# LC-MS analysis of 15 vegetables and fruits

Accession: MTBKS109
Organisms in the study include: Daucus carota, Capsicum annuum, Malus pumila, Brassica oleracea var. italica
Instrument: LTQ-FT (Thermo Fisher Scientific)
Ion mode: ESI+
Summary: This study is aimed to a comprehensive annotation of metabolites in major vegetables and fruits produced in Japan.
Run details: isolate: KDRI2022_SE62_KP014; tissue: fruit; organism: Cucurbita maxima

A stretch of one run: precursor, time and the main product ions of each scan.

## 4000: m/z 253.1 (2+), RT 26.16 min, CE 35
peak 72.9 8
peak 84.9 9
peak 90.7 11
peak 127.0 14
peak 144.8 30
peak 162.8 100
peak 168.9 10
peak 199.0 41
peak 216.9 19
peak 235.0 22

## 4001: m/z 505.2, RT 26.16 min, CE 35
peak 253.0 62
peak 254.0 41
peak 316.2 30
peak 328.7 36
peak 416.0 100
peak 436.3 41
peak 446.0 34
peak 471.7 48
peak 486.2 29
peak 488.1 38

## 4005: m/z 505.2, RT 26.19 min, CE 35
peak 245.1 24
peak 252.8 100
peak 313.3 26
peak 325.0 34
peak 343.0 46
peak 355.5 32
peak 414.8 43
peak 452.8 70
peak 494.1 23
peak 496.3 98

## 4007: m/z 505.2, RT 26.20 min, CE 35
peak 218.2 32
peak 355.2 54
peak 391.4 26
peak 439.0 21
peak 440.3 24
peak 446.7 32
peak 461.4 27
peak 463.1 100
peak 471.8 97
peak 472.5 31

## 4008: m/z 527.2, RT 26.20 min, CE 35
peak 275.2 100
peak 315.0 9
peak 347.1 28
peak 348.2 8
peak 365.1 52
peak 396.4 31
peak 400.7 10
peak 469.3 7
peak 505.5 10
peak 509.3 19

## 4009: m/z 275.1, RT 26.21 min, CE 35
peak 112.9 49
peak 126.9 13
peak 130.8 9
peak 145.0 13
peak 185.0 29
peak 227.0 12
peak 239.0 10
peak 247.0 10
peak 257.1 100
peak 265.7 16

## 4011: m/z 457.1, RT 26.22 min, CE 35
peak 227.3 32
peak 230.7 28
peak 289.1 34
peak 331.1 36
peak 367.2 68
peak 373.7 28
peak 409.3 48
peak 411.0 40
peak 414.0 44
peak 439.2 100

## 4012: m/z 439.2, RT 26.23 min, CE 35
peak 147.0 13
peak 277.0 100
peak 420.9 10

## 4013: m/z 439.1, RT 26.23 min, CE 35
peak 146.9 16
peak 277.1 100
peak 420.9 11

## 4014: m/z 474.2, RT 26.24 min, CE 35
peak 330.9 11
peak 342.2 13
peak 359.2 10
peak 429.2 11
peak 438.4 13
peak 439.0 80
peak 456.1 27
peak 456.9 100
peak 458.6 10
peak 465.0 9

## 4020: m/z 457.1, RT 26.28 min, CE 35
peak 231.1 30
peak 253.2 12
peak 288.6 11
peak 314.1 12
peak 331.1 22
peak 351.2 9
peak 367.2 12
peak 414.2 10
peak 426.9 15
peak 439.1 100

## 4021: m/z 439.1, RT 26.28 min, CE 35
peak 146.9 17
peak 277.0 100
peak 421.0 17

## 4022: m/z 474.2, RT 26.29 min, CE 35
peak 226.0 4
peak 342.2 4
peak 369.2 5
peak 387.7 6
peak 388.9 4
peak 423.4 6
peak 438.9 100
peak 456.2 23
peak 456.9 62
peak 462.0 16

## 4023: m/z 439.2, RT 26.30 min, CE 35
peak 146.9 14
peak 277.0 100
peak 421.0 19

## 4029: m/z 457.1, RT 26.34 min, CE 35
peak 136.0 9
peak 210.0 17
peak 292.9 7
peak 301.7 6
peak 346.4 8
peak 367.7 11
peak 369.6 18
peak 388.2 11
peak 411.5 12
peak 439.0 100

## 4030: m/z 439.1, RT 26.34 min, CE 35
peak 146.9 14
peak 277.0 100
peak 421.1 20

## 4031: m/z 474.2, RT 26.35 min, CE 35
peak 310.0 4
peak 342.2 4
peak 369.2 13
peak 387.5 7
peak 421.1 7
peak 423.9 14
peak 438.8 100
peak 456.2 22
peak 457.0 30
peak 461.9 7

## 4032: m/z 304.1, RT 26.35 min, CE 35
peak 106.8 100
peak 180.0 2
peak 267.8 4
peak 268.7 9
peak 286.1 4

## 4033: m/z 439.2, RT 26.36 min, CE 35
peak 146.9 16
peak 277.1 100
peak 421.1 30

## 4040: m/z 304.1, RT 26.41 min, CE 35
peak 106.8 100
peak 180.0 2
peak 267.7 3
peak 268.5 10
peak 285.9 7

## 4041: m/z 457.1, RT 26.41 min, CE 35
peak 181.8 8
peak 230.1 5
peak 241.2 12
peak 258.9 83
peak 284.1 5
peak 319.0 13
peak 334.2 6
peak 337.0 14
peak 411.7 6
peak 440.1 100

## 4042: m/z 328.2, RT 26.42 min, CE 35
peak 112.9 7
peak 274.4 6
peak 275.0 15
peak 283.1 4
peak 292.4 30
peak 293.0 100
peak 309.6 3
peak 310.2 6
peak 310.8 6
peak 322.1 2

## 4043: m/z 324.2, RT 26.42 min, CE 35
peak 212.1 3
peak 268.1 100

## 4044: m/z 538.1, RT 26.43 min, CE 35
peak 231.0 7
peak 306.0 11
peak 317.1 5
peak 334.0 100
peak 409.0 67
peak 520.1 11

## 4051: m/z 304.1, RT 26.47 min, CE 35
peak 106.9 100
peak 268.5 13
peak 286.2 2

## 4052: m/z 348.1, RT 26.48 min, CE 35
peak 122.9 16
peak 150.9 26
peak 169.0 100
peak 180.0 10
peak 186.0 9
peak 235.0 4
peak 330.5 8

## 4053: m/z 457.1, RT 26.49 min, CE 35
peak 164.0 6
peak 182.0 5
peak 231.1 6
peak 259.0 31
peak 268.7 5
peak 319.2 19
peak 337.1 14
peak 406.8 6
peak 440.2 100
peak 441.1 8

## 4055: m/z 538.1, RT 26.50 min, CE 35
peak 231.0 6
peak 306.0 10
peak 316.9 5
peak 334.0 100
peak 409.1 80
peak 520.2 14

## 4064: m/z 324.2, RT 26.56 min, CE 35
peak 212.1 3
peak 268.1 100

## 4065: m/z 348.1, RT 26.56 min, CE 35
peak 122.9 18
peak 151.0 26
peak 169.0 100
peak 180.1 11
peak 185.9 9
peak 235.0 4
peak 330.1 6
peak 330.8 8

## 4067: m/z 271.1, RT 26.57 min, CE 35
peak 149.9 14
peak 151.9 40
peak 175.1 5
peak 176.1 8
peak 183.9 4
peak 209.0 4
peak 219.0 15
peak 225.1 3
peak 227.0 100
peak 237.1 38

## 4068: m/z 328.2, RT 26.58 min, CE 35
peak 266.1 2
peak 274.1 2
peak 274.9 8
peak 282.5 3
peak 292.4 30
peak 293.1 100
peak 310.1 10
peak 310.8 8

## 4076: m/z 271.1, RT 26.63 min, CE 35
peak 149.9 16
peak 152.0 39
peak 175.0 6
peak 176.0 8
peak 184.1 4
peak 209.0 6
peak 219.0 13
peak 225.0 3
peak 227.0 100
peak 237.0 36

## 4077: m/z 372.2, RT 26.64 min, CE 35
peak 164.0 6
peak 210.1 7
peak 254.9 4
peak 272.7 25
peak 307.4 12
peak 308.4 10
peak 309.0 81
peak 326.0 5
peak 354.2 37
peak 355.0 100

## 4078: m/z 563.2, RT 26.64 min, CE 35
peak 430.1 9
peak 431.0 11
peak 439.1 12
peak 459.0 8
peak 497.2 8
peak 501.3 9
peak 527.0 6
peak 537.2 8
peak 543.7 7
peak 545.0 100

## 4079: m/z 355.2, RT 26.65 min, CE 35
peak 129.0 8
peak 164.7 8
peak 174.0 11
peak 193.1 12
peak 231.0 7
peak 254.7 9
peak 272.6 22
peak 309.0 100
peak 314.1 8
peak 337.1 17

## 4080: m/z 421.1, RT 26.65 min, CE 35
peak 285.0 9
peak 313.1 44
peak 330.9 6
peak 341.1 22
peak 359.1 80
peak 361.1 9
peak 375.1 9
peak 385.0 21
peak 403.0 100
peak 420.8 5

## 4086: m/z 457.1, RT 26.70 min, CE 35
peak 146.9 5
peak 213.0 14
peak 230.9 100
peak 246.2 9
peak 295.4 6
peak 343.1 5
peak 397.4 7
peak 411.8 4
peak 438.5 15
peak 439.1 92

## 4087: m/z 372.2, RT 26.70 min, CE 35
peak 128.9 4
peak 146.7 6
peak 163.9 9
peak 243.0 4
peak 272.3 4
peak 273.0 19
peak 308.3 12
peak 308.9 61
peak 327.1 5
peak 354.8 100

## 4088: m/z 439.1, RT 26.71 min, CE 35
peak 147.0 7
peak 213.1 15
peak 276.4 6
peak 277.1 42
peak 295.1 4
peak 296.1 4
peak 307.1 6
peak 323.8 4
peak 393.1 12
peak 421.0 100

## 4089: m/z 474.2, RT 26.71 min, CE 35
peak 294.3 8
peak 312.2 6
peak 338.5 6
peak 342.3 16
peak 419.6 8
peak 421.2 9
peak 438.1 9
peak 439.0 100
peak 456.3 62
peak 457.0 25

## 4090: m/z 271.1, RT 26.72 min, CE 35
peak 150.0 15
peak 151.9 40
peak 174.9 5
peak 176.0 8
peak 184.0 5
peak 209.1 6
peak 219.0 14
peak 225.1 3
peak 227.0 100
peak 237.1 38

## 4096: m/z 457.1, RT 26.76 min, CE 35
peak 211.3 10
peak 213.0 10
peak 231.0 100
peak 294.3 9
peak 295.3 13
peak 342.2 21
peak 343.4 9
peak 421.1 15
peak 438.5 19
peak 439.4 76

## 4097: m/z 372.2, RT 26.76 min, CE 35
peak 164.0 9
peak 210.0 7
peak 272.2 5
peak 272.8 21
peak 307.2 13
peak 308.9 78
peak 326.1 8
peak 336.9 5
peak 354.1 27
peak 355.0 100

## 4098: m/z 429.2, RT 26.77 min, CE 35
peak 137.9 6
peak 250.2 9
peak 267.1 100
peak 300.2 3
peak 412.2 2

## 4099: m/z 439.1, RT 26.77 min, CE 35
peak 147.0 6
peak 213.1 20
peak 277.0 51
peak 296.0 7
peak 307.1 7
peak 347.2 6
peak 393.1 22
peak 400.9 5
peak 420.9 100
peak 429.5 6

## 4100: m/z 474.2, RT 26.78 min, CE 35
peak 210.0 5
peak 342.2 36
peak 345.1 10
peak 352.3 11
peak 383.9 10
peak 421.3 6
peak 438.8 100
peak 445.5 6
peak 456.5 57
peak 465.3 8

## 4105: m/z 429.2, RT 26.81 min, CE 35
peak 121.0 2
peak 137.9 6
peak 250.1 9
peak 267.1 100
peak 300.0 3
peak 412.2 2

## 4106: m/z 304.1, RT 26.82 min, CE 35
peak 106.8 100
peak 180.0 3
peak 267.8 2
peak 268.6 10
peak 286.0 5

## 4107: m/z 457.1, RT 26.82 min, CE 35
peak 213.1 25
peak 231.0 63
peak 245.9 18
peak 295.1 26
peak 311.3 17
peak 314.1 24
peak 364.5 31
peak 390.3 29
peak 411.1 18
peak 439.2 100

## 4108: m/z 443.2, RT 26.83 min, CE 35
peak 281.1 100
peak 328.2 2

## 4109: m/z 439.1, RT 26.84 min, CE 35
peak 213.1 15
peak 252.9 9
peak 276.4 6
peak 277.2 23
peak 296.1 6
peak 357.6 6
peak 393.0 6
peak 403.0 7
peak 421.0 100
peak 424.1 6

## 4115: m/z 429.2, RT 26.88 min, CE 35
peak 120.9 2
peak 137.9 5
peak 250.1 9
peak 267.0 100
peak 300.1 3
peak 412.3 3

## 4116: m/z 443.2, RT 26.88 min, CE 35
peak 281.1 100

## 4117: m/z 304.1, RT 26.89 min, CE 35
peak 106.9 100
peak 123.9 2
peak 180.0 2
peak 267.7 4
peak 268.7 8
peak 286.2 6

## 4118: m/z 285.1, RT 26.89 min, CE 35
peak 152.9 100
peak 243.2 3
peak 267.1 4

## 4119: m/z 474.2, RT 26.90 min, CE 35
peak 175.1 9
peak 244.3 10
peak 245.3 9
peak 342.2 65
peak 371.7 11
peak 384.3 21
peak 421.1 10
peak 439.0 100
peak 456.1 61
peak 456.9 85

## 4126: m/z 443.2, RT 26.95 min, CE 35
peak 281.1 100

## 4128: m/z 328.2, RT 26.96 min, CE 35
peak 113.0 2
peak 148.7 2
peak 220.9 2
peak 275.0 6
peak 292.3 15
peak 293.0 100
peak 310.1 5
peak 310.8 7

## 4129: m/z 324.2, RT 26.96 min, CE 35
peak 212.1 4
peak 268.1 100

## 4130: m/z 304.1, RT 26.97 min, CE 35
peak 106.8 100
peak 123.9 3
peak 180.0 3
peak 262.9 3
peak 268.1 8
peak 268.7 6
peak 286.0 8

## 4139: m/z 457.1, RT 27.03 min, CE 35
peak 136.0 10
peak 229.1 11
peak 259.0 82
peak 302.1 21
peak 319.0 31
peak 320.1 11
peak 337.0 11
peak 422.2 14
peak 439.0 12
peak 440.1 100

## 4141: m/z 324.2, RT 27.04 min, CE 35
peak 212.0 3
peak 268.1 100

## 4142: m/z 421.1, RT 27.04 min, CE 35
peak 267.1 4
peak 285.1 6
peak 295.1 4
peak 313.0 45
peak 331.0 4
peak 341.1 30
peak 359.1 55
peak 375.0 5
peak 385.1 24
peak 403.1 100

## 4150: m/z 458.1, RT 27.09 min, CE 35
peak 136.0 4
peak 241.1 11
peak 259.1 55
peak 284.1 4
peak 302.1 4
peak 319.0 13
peak 319.9 5
peak 337.0 11
peak 440.1 100
peak 441.3 6

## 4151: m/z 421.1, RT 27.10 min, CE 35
peak 267.1 5
peak 269.0 4
peak 285.0 7
peak 313.1 51
peak 331.0 9
peak 341.1 21
peak 357.1 5
peak 359.0 68
peak 385.1 25
peak 403.0 100

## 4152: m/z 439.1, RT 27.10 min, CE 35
peak 195.1 14
peak 290.9 12
peak 301.2 11
peak 351.0 11
peak 353.2 12
peak 393.7 70
peak 399.6 13
peak 411.2 29
peak 422.0 100
peak 431.3 28

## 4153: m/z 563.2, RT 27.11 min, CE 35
peak 388.3 4
peak 401.2 5
peak 416.5 5
peak 430.7 3
peak 439.0 9
peak 527.1 22
peak 536.4 6
peak 544.1 19
peak 545.0 100
peak 548.9 5

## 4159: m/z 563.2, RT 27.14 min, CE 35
peak 323.1 5
peak 419.2 4
peak 439.1 9
peak 491.0 4
peak 495.8 3
peak 516.7 2
peak 526.9 25
peak 527.5 3
peak 544.4 7
peak 545.0 100

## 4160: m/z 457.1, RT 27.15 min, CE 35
peak 135.9 4
peak 182.0 5
peak 195.0 4
peak 241.1 6
peak 259.0 54
peak 284.0 4
peak 302.2 7
peak 319.0 23
peak 337.0 9
peak 440.2 100

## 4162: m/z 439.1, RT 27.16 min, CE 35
peak 214.2 22
peak 247.1 22
peak 261.0 21
peak 288.2 27
peak 383.9 37
peak 393.8 100
peak 395.7 28
peak 422.2 92
peak 424.2 72
peak 431.1 21

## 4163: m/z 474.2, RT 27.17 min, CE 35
peak 251.1 17
peak 342.2 33
peak 343.2 27
peak 351.2 10
peak 369.2 11
peak 411.8 13
peak 435.2 11
peak 439.8 100
peak 457.1 64
peak 458.0 65

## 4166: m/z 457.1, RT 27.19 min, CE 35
peak 220.1 20
peak 231.0 34
peak 255.2 13
peak 306.1 14
peak 368.4 14
peak 411.5 15
peak 416.3 11
peak 421.1 16
peak 439.1 100
peak 445.1 12

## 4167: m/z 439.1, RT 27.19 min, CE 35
peak 213.2 19
peak 223.2 3
peak 251.2 3
peak 277.1 6
peak 295.0 2
peak 296.0 3
peak 310.1 5
peak 332.7 2
peak 393.2 6
peak 421.1 100

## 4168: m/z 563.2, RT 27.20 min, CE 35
peak 229.0 5
peak 439.1 6
peak 503.2 4
peak 517.3 6
peak 526.6 10
peak 527.3 8
peak 529.5 6
peak 540.7 5
peak 544.4 14
peak 545.1 100

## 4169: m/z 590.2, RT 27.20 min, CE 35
peak 309.2 54
peak 361.0 100
peak 413.7 86
peak 421.2 92
peak 427.9 59
peak 438.5 98
peak 446.9 88
peak 469.2 77
peak 475.3 85
peak 518.6 67

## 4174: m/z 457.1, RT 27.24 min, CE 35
peak 196.2 12
peak 227.8 10
peak 231.1 33
peak 314.3 13
peak 325.0 11
peak 328.1 8
peak 396.3 7
peak 399.1 10
peak 421.0 16
peak 439.2 100

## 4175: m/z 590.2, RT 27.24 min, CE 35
peak 332.1 41
peak 391.2 26
peak 421.1 24
peak 428.3 99
peak 441.8 28
peak 443.2 45
peak 546.1 23
peak 560.4 45
peak 572.3 100
peak 574.4 48

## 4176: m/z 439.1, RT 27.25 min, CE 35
peak 213.0 54
peak 296.2 10
peak 306.9 8
peak 310.1 16
peak 323.3 4
peak 332.1 5
peak 393.1 11
peak 420.5 13
peak 421.1 100
peak 430.7 15

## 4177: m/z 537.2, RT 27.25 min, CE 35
peak 267.0 100
peak 284.0 12
peak 307.2 16
peak 341.0 24
peak 375.2 37
peak 428.8 37
peak 439.1 12
peak 463.8 20
peak 502.0 21
peak 518.9 22

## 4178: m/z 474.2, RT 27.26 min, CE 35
peak 307.1 13
peak 342.1 93
peak 371.2 27
peak 384.1 19
peak 396.6 25
peak 438.9 33
peak 442.0 21
peak 456.2 100
peak 457.0 43
peak 463.5 45

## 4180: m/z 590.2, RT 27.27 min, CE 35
peak 401.5 55
peak 403.5 42
peak 415.2 43
peak 428.5 39
peak 458.5 89
peak 475.0 77
peak 483.1 63
peak 552.1 54
peak 561.3 47
peak 573.1 100

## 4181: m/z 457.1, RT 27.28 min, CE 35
peak 187.9 9
peak 196.0 12
peak 230.9 33
peak 295.3 15
peak 338.0 23
peak 369.3 7
peak 421.4 7
peak 439.1 100
peak 440.1 7
peak 448.5 37

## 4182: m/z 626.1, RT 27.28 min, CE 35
peak 226.2 20
peak 302.2 20
peak 378.0 47
peak 413.0 42
peak 464.0 54
peak 512.7 23
peak 570.7 45
peak 572.1 38
peak 608.2 100
peak 614.2 33

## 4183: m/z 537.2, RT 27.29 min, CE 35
peak 188.9 24
peak 265.2 19
peak 266.9 100
peak 282.4 31
peak 341.4 40
peak 404.8 27
peak 438.3 21
peak 496.1 22
peak 519.2 57
peak 527.4 56

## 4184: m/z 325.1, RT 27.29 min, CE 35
peak 212.0 3
peak 268.1 100
peak 269.1 20
peak 307.0 4

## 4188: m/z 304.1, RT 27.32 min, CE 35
peak 106.8 100
peak 268.5 12
peak 286.0 4

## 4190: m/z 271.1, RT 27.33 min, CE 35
peak 150.0 17
peak 151.9 41
peak 175.0 4
peak 176.0 8
peak 183.9 4
peak 209.0 4
peak 219.1 14
peak 225.1 3
peak 227.0 100
peak 237.0 38

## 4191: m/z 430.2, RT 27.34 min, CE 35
peak 395.1 100
peak 412.7 12

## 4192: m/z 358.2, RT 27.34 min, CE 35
peak 132.8 6
peak 162.9 3
peak 178.1 3
peak 178.8 20
peak 208.7 13
peak 258.9 9
peak 294.9 100
peak 312.0 5
peak 340.1 22
peak 340.8 39

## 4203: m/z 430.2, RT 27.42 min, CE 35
peak 395.0 100
peak 412.8 12

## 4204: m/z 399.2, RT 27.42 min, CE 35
peak 128.9 11
peak 146.9 5
peak 201.0 12
peak 219.1 5
peak 236.9 100
peak 253.0 14
peak 254.9 9
peak 272.7 15
peak 309.0 61
peak 380.8 13

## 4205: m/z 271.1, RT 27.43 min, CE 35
peak 150.0 17
peak 152.0 40
peak 175.0 5
peak 176.0 10
peak 184.0 4
peak 209.1 4
peak 219.0 13
peak 225.1 4
peak 227.1 100
peak 237.0 35

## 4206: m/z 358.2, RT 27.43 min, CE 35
peak 132.9 6
peak 178.7 25
peak 209.0 7
peak 258.8 6
peak 294.9 100
peak 312.2 6
peak 340.0 16
peak 340.8 53

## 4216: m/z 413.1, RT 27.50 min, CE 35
peak 187.1 23
peak 233.3 12
peak 284.7 10
peak 348.6 13
peak 349.8 16
peak 367.0 10
peak 369.0 9
peak 395.1 100
peak 395.8 11
peak 403.9 25

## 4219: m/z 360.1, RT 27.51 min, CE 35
peak 121.8 36
peak 139.0 6
peak 179.1 11
peak 181.0 52
peak 221.0 45
peak 238.9 100
peak 270.9 13
peak 330.1 6
peak 342.5 40
peak 343.2 71

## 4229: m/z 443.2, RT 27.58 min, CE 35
peak 281.0 100

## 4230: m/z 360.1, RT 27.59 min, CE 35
peak 121.9 31
peak 138.9 4
peak 179.1 11
peak 181.0 42
peak 221.0 47
peak 238.9 100
peak 270.9 10
peak 330.2 5
peak 342.3 19
peak 343.1 81

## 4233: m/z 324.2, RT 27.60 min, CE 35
peak 212.1 4
peak 268.1 100

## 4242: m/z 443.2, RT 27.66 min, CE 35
peak 281.0 100
peak 425.2 3

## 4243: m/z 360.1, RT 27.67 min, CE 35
peak 121.9 31
peak 138.9 3
peak 160.9 3
peak 179.1 8
peak 181.0 66
peak 221.0 49
peak 239.0 100
peak 271.0 7
peak 342.5 23
peak 343.2 63

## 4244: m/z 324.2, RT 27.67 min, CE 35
peak 212.0 3
peak 268.1 100

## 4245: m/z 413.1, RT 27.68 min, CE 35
peak 143.1 23
peak 176.9 20
peak 239.2 21
peak 298.0 34
peak 301.1 61
peak 349.5 18
peak 371.1 24
peak 377.0 44
peak 395.1 100
peak 397.7 45

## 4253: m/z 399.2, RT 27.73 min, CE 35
peak 145.1 4
peak 146.9 16
peak 183.1 8
peak 198.8 5
peak 200.9 9
peak 236.9 100
peak 252.9 21
peak 272.9 10
peak 309.0 51
peak 381.2 12

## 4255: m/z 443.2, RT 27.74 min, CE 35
peak 281.2 100
peak 323.1 3
peak 407.1 5
peak 425.0 16

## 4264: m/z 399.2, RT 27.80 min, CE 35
peak 146.8 10
peak 164.9 6
peak 182.9 6
peak 200.9 5
peak 237.0 100
peak 253.0 24
peak 272.7 8
peak 309.0 47
peak 381.2 6
peak 382.2 5

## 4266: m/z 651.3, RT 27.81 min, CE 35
peak 229.0 57
peak 252.6 39
peak 396.0 44
peak 428.8 59
peak 494.3 51
peak 547.7 100
peak 553.2 38
peak 560.4 42
peak 633.1 48
peak 642.4 78

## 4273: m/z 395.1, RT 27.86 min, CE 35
peak 179.1 11
peak 243.0 11
peak 285.1 30
peak 303.1 23
peak 313.0 59
peak 331.0 100
peak 341.1 26
peak 349.0 38
peak 359.0 77
peak 376.9 80

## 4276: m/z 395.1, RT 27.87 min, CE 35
peak 286.1 26
peak 288.1 12
peak 304.1 18
peak 313.9 75
peak 331.2 18
peak 332.1 100
peak 342.2 23
peak 350.2 36
peak 360.1 87
peak 378.0 73

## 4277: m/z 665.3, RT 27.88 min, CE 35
peak 231.2 40
peak 253.1 37
peak 385.2 48
peak 447.4 33
peak 502.6 29
peak 547.1 27
peak 550.2 43
peak 621.7 100
peak 629.3 98
peak 646.9 53

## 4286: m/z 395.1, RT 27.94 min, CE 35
peak 179.1 14
peak 285.1 34
peak 287.1 11
peak 303.1 20
peak 313.0 68
peak 331.0 100
peak 341.1 30
peak 349.1 35
peak 359.1 82
peak 377.1 81

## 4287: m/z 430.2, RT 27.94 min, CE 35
peak 395.0 100
peak 412.7 11

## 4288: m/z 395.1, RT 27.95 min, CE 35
peak 180.2 11
peak 244.1 15
peak 286.0 21
peak 304.0 21
peak 314.1 62
peak 331.9 100
peak 342.1 31
peak 350.1 25
peak 360.1 82
peak 378.0 83

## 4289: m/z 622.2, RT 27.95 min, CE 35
peak 192.0 21
peak 210.0 100
peak 395.1 4

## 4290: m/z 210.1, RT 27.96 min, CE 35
peak 164.0 68
peak 192.0 100

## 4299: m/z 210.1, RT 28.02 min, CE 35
peak 163.9 71
peak 192.0 100

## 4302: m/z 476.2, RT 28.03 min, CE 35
peak 134.0 2
peak 152.0 9
peak 170.0 19
peak 332.3 3
peak 396.2 2
peak 414.3 8
peak 422.2 3
peak 440.2 15
peak 458.3 100

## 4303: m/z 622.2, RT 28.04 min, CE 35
peak 192.1 21
peak 210.0 100
peak 250.9 3
peak 255.3 3
peak 395.0 4
peak 560.3 4
peak 604.2 6
